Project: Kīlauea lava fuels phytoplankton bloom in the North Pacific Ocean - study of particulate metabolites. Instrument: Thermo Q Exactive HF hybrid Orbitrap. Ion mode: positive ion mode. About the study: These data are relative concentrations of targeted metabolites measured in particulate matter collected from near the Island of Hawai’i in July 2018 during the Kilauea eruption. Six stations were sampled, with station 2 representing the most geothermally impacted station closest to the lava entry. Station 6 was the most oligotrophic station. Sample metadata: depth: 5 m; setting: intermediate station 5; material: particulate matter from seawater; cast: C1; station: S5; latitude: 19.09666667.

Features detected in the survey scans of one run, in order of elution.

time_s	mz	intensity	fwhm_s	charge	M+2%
108	186.0275	3.3e4	9	-	-
109	228.1230	9.5e4	3	-	-
109	94.5462	2.4e5	24	-	-
109	111.5222	5.7e4	6	-	-
109	160.0226	5.6e4	2	-	-
110	313.9103	3.9e4	8	-	-
110	226.8908	3.3e4	14	-	-
111	180.5746	7.6e4	11	-	-
111	160.0226	5.8e4	2	-	-
111	90.5074	3.5e4	20	-	-
111	141.9835	8.6e4	3	-	-
111	158.1176	3.9e4	4	-	-
111	137.0961	3.4e4	30	-	-
112	108.0447	4.2e4	12	-	-
113	385.1103	1.9e5	3	-	-
113	110.5220	1.8e5	11	-	-
113	180.5748	7.7e4	2	-	-
113	407.0923	6.8e4	3	-	-
113	194.1038	4.0e4	2	-	-
113	141.9835	9.2e4	11	-	-
113	197.0808	3.3e4	3	-	-
114	259.0998	8.6e4	3	-	-
114	173.9572	3.8e4	25	-	-
114	183.9883	7.1e4	5	-	-
114	135.9701	3.5e4	18	-	-
114	95.5460	3.4e4	12	-	-
115	111.0205	5.9e5	80	-	-
115	404.1915	4.2e4	5	-	-
115	110.5220	1.7e5	25	-	-
115	167.0689	4.0e4	9	-	-
116	153.0546	5.4e4	7	-	-
116	200.9912	6.5e4	11	-	-
116	230.0980	4.9e4	3	-	-
116	120.0238	8.8e5	6	-	-
116	192.0927	1.0e5	3	-	-
116	160.0227	6.2e4	6	-	-
117	159.0916	1.2e5	3	-	-
117	209.1193	1.0e5	2	-	-
117	132.0809	8.4e4	3	-	-
117	289.0494	6.7e4	3	-	-
